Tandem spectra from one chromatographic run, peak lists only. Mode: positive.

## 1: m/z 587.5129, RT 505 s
Dominant, > 30 %: 165.054 / 221.117 / 259.169 / 529.457. Intermediate, 10–30 %: 59.063 / 147.044 / 203.106 / 473.399 / 566.587.

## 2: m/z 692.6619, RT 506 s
Dominant, > 30 %: 262.253 / 529.459 / 616.599 / 692.665. Intermediate, 10–30 %: 59.063 / 221.117 / 259.167 / 473.395 / 598.590 / 634.613.

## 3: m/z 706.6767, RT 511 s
Dominant, > 30 %: 630.615 / 680.664 / 706.680. Intermediate, 10–30 %: 59.063 / 264.268 / 648.624. Minor, ≤ 10 %: 282.279 / 605.547 / 612.604 / 663.453.

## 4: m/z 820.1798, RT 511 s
Dominant, > 30 %: 784.577 / 806.568 / 808.580. Intermediate, 10–30 %: 184.072 / 630.616 / 706.681 / 780.555. Minor, ≤ 10 %: 625.523 / 680.661 / 815.691.

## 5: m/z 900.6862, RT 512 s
Dominant, > 30 %: 808.582 / 841.710 / 898.664 / 900.674. Intermediate, 10–30 %: 184.073 / 784.580 / 806.564 / 838.682 / 839.593. Minor, ≤ 10 %: 630.617.

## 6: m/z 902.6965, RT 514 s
Dominant, > 30 %: 837.681 / 902.699. Intermediate, 10–30 %: 184.073 / 778.607. Minor, ≤ 10 %: 654.613 / 815.696.

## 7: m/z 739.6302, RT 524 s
Dominant, > 30 %: 618.617 / 668.653 / 739.630. Intermediate, 10–30 %: 59.063 / 264.268 / 636.625 / 644.629 / 650.638. Minor, ≤ 10 %: 600.602 / 648.627.

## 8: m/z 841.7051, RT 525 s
Dominant, > 30 %: 184.073 / 829.712. Intermediate, 10–30 %: 739.628 / 841.710. Minor, ≤ 10 %: 618.615.

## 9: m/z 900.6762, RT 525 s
Dominant, > 30 %: 852.681 / 900.678. Intermediate, 10–30 %: 184.073 / 829.709. Minor, ≤ 10 %: 841.602 / 841.707.

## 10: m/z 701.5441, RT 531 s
Dominant, > 30 %: 369.351 / 701.543. Intermediate, 10–30 %: 293.210 / 696.690. Minor, ≤ 10 %: 311.221 / 391.287 / 436.338 / 633.637 / 679.566 / 696.590.

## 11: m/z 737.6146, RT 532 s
Dominant, > 30 %: 59.063 / 369.349 / 701.545 / 737.612. Intermediate, 10–30 %: 333.200 / 696.692. Minor, ≤ 10 %: 293.208 / 311.222 / 679.563 / 696.588.

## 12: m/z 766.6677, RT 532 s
Dominant, > 30 %: 369.349 / 701.544 / 737.616. Intermediate, 10–30 %: 333.205 / 737.745 / 766.670. Minor, ≤ 10 %: 88.113 / 311.221 / 696.594 / 696.689.

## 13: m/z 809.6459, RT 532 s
Dominant, > 30 %: 701.546 / 737.614 / 784.576 / 809.642. Intermediate, 10–30 %: 184.073 / 369.349 / 766.664. Minor, ≤ 10 %: 737.739 / 766.576.

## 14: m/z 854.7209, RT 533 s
Dominant, > 30 %: 837.680. Intermediate, 10–30 %: 184.073 / 654.611 / 778.605.

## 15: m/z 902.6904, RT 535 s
Dominant, > 30 %: 786.595 / 900.676 / 902.693. Intermediate, 10–30 %: 184.072 / 835.661 / 841.602. Minor, ≤ 10 %: 672.625 / 776.587 / 782.563 / 834.596.

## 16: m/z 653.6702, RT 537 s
Dominant, > 30 %: 264.269 / 632.632 / 635.641. Intermediate, 10–30 %: 252.268 / 282.279 / 614.621. Minor, ≤ 10 %: 265.271 / 266.275 / 602.619.

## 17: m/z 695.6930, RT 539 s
Dominant, > 30 %: 632.632 / 647.458. Intermediate, 10–30 %: 264.268 / 650.642. Minor, ≤ 10 %: 580.536.

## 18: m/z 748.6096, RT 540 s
Dominant, > 30 %: 632.632 / 709.549 / 709.698. Intermediate, 10–30 %: 647.458 / 650.642 / 748.611. Minor, ≤ 10 %: 264.267 / 580.532.

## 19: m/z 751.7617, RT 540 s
Dominant, > 30 %: 632.629 / 709.550 / 709.695 / 748.613 / 751.761. Intermediate, 10–30 %: 102.128 / 647.458 / 650.642 / 710.384. Minor, ≤ 10 %: 580.534.

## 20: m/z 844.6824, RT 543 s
Dominant, > 30 %: 646.647 / 844.691. Intermediate, 10–30 %: 184.073 / 278.283 / 664.658 / 786.597. Minor, ≤ 10 %: 628.637.

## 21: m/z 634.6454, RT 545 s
Dominant, > 30 %: 478.386 / 616.636 / 634.643. Intermediate, 10–30 %: 266.282 / 429.374. Minor, ≤ 10 %: 165.089 / 265.273 / 284.292 / 368.386 / 492.400.

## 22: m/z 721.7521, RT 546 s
Dominant, > 30 %: 369.351 / 672.622 / 708.691. Intermediate, 10–30 %: 633.637 / 696.586. Minor, ≤ 10 %: 634.648 / 646.647 / 696.671 / 708.619 / 721.748.

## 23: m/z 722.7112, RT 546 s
Dominant, > 30 %: 59.063 / 369.350 / 672.623 / 708.692 / 722.708. Intermediate, 10–30 %: 646.644 / 696.583. Minor, ≤ 10 %: 633.630 / 634.645 / 708.627.

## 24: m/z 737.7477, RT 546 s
Dominant, > 30 %: 88.113 / 672.623 / 708.696 / 722.709 / 737.744. Intermediate, 10–30 %: 369.349 / 696.590 / 708.628 / 721.611 / 722.621.

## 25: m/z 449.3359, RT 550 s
Dominant, > 30 %: 59.063 / 149.023 / 391.280 / 413.265. Intermediate, 10–30 %: 167.032 / 191.068 / 279.157 / 436.338. Minor, ≤ 10 %: 209.081 / 449.335.

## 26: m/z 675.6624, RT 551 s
Dominant, > 30 %: 640.627. Intermediate, 10–30 %: 360.352 / 647.457 / 652.657 / 675.659. Minor, ≤ 10 %: 634.647.

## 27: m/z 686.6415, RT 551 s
Dominant, > 30 %: 680.619 / 686.639. Intermediate, 10–30 %: 640.625.

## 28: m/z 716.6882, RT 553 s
Dominant, > 30 %: 640.625 / 703.693 / 716.687. Intermediate, 10–30 %: 59.063 / 703.566. Minor, ≤ 10 %: 184.073.

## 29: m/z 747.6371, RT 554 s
Dominant, > 30 %: 640.626 / 703.693 / 716.687 / 747.635. Intermediate, 10–30 %: 59.062 / 703.567. Minor, ≤ 10 %: 184.071.

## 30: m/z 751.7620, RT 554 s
Dominant, > 30 %: 640.624 / 703.693 / 716.688 / 747.634. Intermediate, 10–30 %: 751.764. Minor, ≤ 10 %: 703.566 / 747.730.

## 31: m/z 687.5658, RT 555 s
Dominant, > 30 %: 369.350 / 671.573 / 687.565. Intermediate, 10–30 %: 360.351. Minor, ≤ 10 %: 161.132 / 303.230 / 367.335.

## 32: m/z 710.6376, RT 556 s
Dominant, > 30 %: 369.351 / 671.575 / 687.565. Intermediate, 10–30 %: 360.351 / 687.638 / 710.640. Minor, ≤ 10 %: 303.233 / 319.222 / 367.334.

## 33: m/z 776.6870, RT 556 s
Dominant, > 30 %: 369.350 / 687.562 / 711.565. Intermediate, 10–30 %: 671.576 / 710.633 / 711.649 / 723.636. Minor, ≤ 10 %: 119.027 / 343.223 / 776.679.

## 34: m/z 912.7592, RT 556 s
Dominant, > 30 %: 184.073 / 782.568 / 784.583 / 895.736 / 912.762. Intermediate, 10–30 %: 615.497 / 711.568. Minor, ≤ 10 %: 601.515 / 613.482 / 687.562.

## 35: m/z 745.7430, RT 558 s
Dominant, > 30 %: 88.113 / 369.351 / 640.626 / 745.739. Intermediate, 10–30 %: 638.614 / 671.575 / 706.611. Minor, ≤ 10 %: 303.231 / 367.336 / 706.703.

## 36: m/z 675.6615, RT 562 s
Dominant, > 30 %: 360.351 / 640.625. Intermediate, 10–30 %: 642.279 / 675.663. Minor, ≤ 10 %: 658.638.

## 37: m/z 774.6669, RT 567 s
Dominant, > 30 %: 680.617 / 723.635 / 774.662. Intermediate, 10–30 %: 184.073. Minor, ≤ 10 %: 88.113 / 723.519 / 723.766.

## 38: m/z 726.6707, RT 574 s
Dominant, > 30 %: 369.351 / 697.621. Intermediate, 10–30 %: 656.594 / 684.622 / 726.667. Minor, ≤ 10 %: 88.113 / 495.445 / 697.539.

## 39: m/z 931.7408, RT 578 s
Dominant, > 30 %: 591.494 / 890.719 / 890.771 / 925.755. Intermediate, 10–30 %: 59.062 / 603.530 / 617.511 / 812.610. Minor, ≤ 10 %: 577.515 / 873.748.

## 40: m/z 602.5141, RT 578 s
Dominant, > 30 %: 383.328. Intermediate, 10–30 %: 88.114. Minor, ≤ 10 %: 247.244.

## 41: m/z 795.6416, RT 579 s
Dominant, > 30 %: 787.604 / 795.645. Intermediate, 10–30 %: 184.073 / 764.670 / 782.564 / 787.661. Minor, ≤ 10 %: 769.632.

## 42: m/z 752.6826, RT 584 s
Dominant, > 30 %: 88.114 / 149.024 / 195.017 / 195.052 / 219.054 / 219.086 / 279.093 / 723.625 / 723.650 / 752.681.

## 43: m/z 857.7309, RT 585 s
Dominant, > 30 %: 842.714 / 854.712 / 857.721. Intermediate, 10–30 %: 59.063 / 545.453 / 547.469 / 571.466 / 597.483 / 599.499 / 825.690.

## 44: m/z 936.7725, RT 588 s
Dominant, > 30 %: 601.516 / 912.772 / 936.767. Intermediate, 10–30 %: 625.516 / 895.733. Minor, ≤ 10 %: 599.500 / 615.495 / 883.742 / 919.733.

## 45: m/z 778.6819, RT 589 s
Dominant, > 30 %: 479.414 / 743.614 / 761.629. Intermediate, 10–30 %: 271.050 / 491.337 / 519.454 / 547.467. Minor, ≤ 10 %: 214.992 / 253.068 / 577.521.

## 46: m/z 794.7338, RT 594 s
Dominant, > 30 %: 495.432 / 496.441 / 497.445 / 520.440 / 521.446 / 548.471 / 549.477 / 576.507 / 577.507. Intermediate, 10–30 %: 522.453.

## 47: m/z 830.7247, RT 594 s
Dominant, > 30 %: 794.709 / 797.658 / 830.715. Minor, ≤ 10 %: 496.444 / 521.447 / 533.453 / 573.484 / 577.504.

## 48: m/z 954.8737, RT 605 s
Dominant, > 30 %: 937.791. Intermediate, 10–30 %: 102.129 / 925.719 / 925.795.

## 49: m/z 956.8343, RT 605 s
Dominant, > 30 %: 937.789 / 954.840. Intermediate, 10–30 %: 925.719. Minor, ≤ 10 %: 102.129 / 925.795.

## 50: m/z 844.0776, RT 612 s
Dominant, > 30 %: 523.468 / 547.469 / 575.498 / 820.732 / 825.685. Intermediate, 10–30 %: 521.453 / 549.482. Minor, ≤ 10 %: 577.511 / 603.531.

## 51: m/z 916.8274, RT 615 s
Dominant, > 30 %: 851.704 / 916.824. Intermediate, 10–30 %: 88.113 / 848.755 / 887.774. Minor, ≤ 10 %: 549.476 / 551.490 / 575.492 / 603.528 / 605.545.

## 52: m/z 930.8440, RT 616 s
Dominant, > 30 %: 927.738 / 927.810 / 930.840. Intermediate, 10–30 %: 102.128 / 922.782. Minor, ≤ 10 %: 601.515.

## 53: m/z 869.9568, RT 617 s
Dominant, > 30 %: 184.072 / 573.474 / 782.566. Intermediate, 10–30 %: 145.102. Minor, ≤ 10 %: 123.116.

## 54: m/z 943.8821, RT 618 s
Dominant, > 30 %: 88.113. Intermediate, 10–30 %: 89.116 / 913.793. Minor, ≤ 10 %: 903.735.

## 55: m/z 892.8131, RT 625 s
Dominant, > 30 %: 549.484 / 822.745 / 889.788. Intermediate, 10–30 %: 523.468 / 577.516 / 892.823. Minor, ≤ 10 %: 88.113 / 551.503 / 590.520.

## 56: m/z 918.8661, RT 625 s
Dominant, > 30 %: 613.889 / 614.894. Minor, ≤ 10 %: 88.114 / 612.883 / 889.791.

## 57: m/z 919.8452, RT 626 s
Dominant, > 30 %: 613.889 / 614.893 / 615.896. Intermediate, 10–30 %: 919.846. Minor, ≤ 10 %: 88.114 / 918.344.

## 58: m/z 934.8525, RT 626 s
Dominant, > 30 %: 613.887 / 614.891 / 615.896 / 919.349 / 920.352. Intermediate, 10–30 %: 919.845 / 934.862.

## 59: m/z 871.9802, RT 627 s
Dominant, > 30 %: 549.484 / 575.500 / 853.719. Intermediate, 10–30 %: 551.498 / 577.516 / 603.527 / 848.765.

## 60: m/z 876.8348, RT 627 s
Dominant, > 30 %: 575.498 / 576.503 / 577.508 / 578.518 / 579.521 / 601.514 / 602.518 / 603.521. Intermediate, 10–30 %: 859.761. Minor, ≤ 10 %: 605.536.

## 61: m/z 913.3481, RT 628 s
Dominant, > 30 %: 603.523 / 604.529 / 608.857 / 609.865 / 610.869 / 903.808. Intermediate, 10–30 %: 602.519 / 605.538 / 606.540 / 611.877.

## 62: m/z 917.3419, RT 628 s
Dominant, > 30 %: 612.881 / 613.888 / 917.339. Intermediate, 10–30 %: 611.877. Minor, ≤ 10 %: 614.894.

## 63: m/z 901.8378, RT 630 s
Dominant, > 30 %: 600.503 / 601.513 / 602.516 / 603.529 / 604.532 / 884.770. Intermediate, 10–30 %: 578.519 / 599.500 / 628.534. Minor, ≤ 10 %: 866.762.

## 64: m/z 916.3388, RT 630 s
Dominant, > 30 %: 611.876 / 612.883 / 916.333. Intermediate, 10–30 %: 613.889. Minor, ≤ 10 %: 600.504 / 601.515 / 602.519 / 603.531 / 604.534 / 610.870.

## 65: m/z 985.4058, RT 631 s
Dominant, > 30 %: 958.873. Intermediate, 10–30 %: 985.401. Minor, ≤ 10 %: 102.129 / 916.336 / 959.374.

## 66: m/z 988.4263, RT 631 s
Dominant, > 30 %: 958.872 / 988.424. Intermediate, 10–30 %: 88.113 / 985.405 / 985.890. Minor, ≤ 10 %: 916.330 / 959.377 / 984.882.

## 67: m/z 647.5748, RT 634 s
Dominant, > 30 %: 369.356 / 647.567. Intermediate, 10–30 %: 367.339 / 371.288. Minor, ≤ 10 %: 149.129 / 175.148 / 205.197 / 219.210 / 243.212 / 257.222.

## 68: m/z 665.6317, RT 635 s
Dominant, > 30 %: 369.351 / 370.354.

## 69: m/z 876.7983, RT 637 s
Dominant, > 30 %: 577.512 / 603.527 / 876.789. Intermediate, 10–30 %: 575.499 / 578.529 / 579.080 / 859.768. Minor, ≤ 10 %: 579.268 / 579.523 / 605.533.

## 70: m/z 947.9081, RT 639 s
Dominant, > 30 %: 88.114 / 920.855 / 934.865. Intermediate, 10–30 %: 89.117 / 577.516 / 603.529 / 897.725 / 934.781.

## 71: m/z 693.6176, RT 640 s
Dominant, > 30 %: 369.351 / 370.353 / 371.357 / 673.584. Intermediate, 10–30 %: 372.360 / 693.622. Minor, ≤ 10 %: 666.612.

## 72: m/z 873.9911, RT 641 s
Dominant, > 30 %: 369.350 / 370.353 / 371.356 / 372.360 / 673.584 / 693.622. Intermediate, 10–30 %: 666.614. Minor, ≤ 10 %: 574.591 / 575.495 / 601.513.

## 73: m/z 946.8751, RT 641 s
Dominant, > 30 %: 881.749 / 946.871. Intermediate, 10–30 %: 88.114.

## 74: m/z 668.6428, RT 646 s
Dominant, > 30 %: 369.351 / 370.355 / 371.358.

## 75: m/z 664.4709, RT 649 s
Dominant, > 30 %: 369.350. Minor, ≤ 10 %: 367.333 / 647.547.

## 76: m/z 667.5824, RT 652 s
Dominant, > 30 %: 369.350 / 370.354.

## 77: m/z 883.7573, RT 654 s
Dominant, > 30 %: 883.769. Intermediate, 10–30 %: 577.516 / 579.531 / 605.547 / 878.812.

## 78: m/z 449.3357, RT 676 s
Dominant, > 30 %: 59.063. Intermediate, 10–30 %: 449.341.

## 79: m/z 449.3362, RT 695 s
Dominant, > 30 %: 59.063 / 149.023 / 279.091. Intermediate, 10–30 %: 177.043 / 195.015 / 195.053 / 219.055 / 219.090 / 237.063 / 279.150.

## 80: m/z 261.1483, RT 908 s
Dominant, > 30 %: 141.000 / 158.012 / 159.017 / 177.043 / 178.047 / 195.054 / 196.055 / 200.059 / 220.096 / 226.180.

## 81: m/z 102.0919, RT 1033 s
Dominant, > 30 %: 60.047 / 60.083 / 102.092. Minor, ≤ 10 %: 58.068.

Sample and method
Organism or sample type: Homo sapiens
Study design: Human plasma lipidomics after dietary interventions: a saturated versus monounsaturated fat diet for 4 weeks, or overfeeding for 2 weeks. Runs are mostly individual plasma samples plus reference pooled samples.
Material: plasma
Dataset: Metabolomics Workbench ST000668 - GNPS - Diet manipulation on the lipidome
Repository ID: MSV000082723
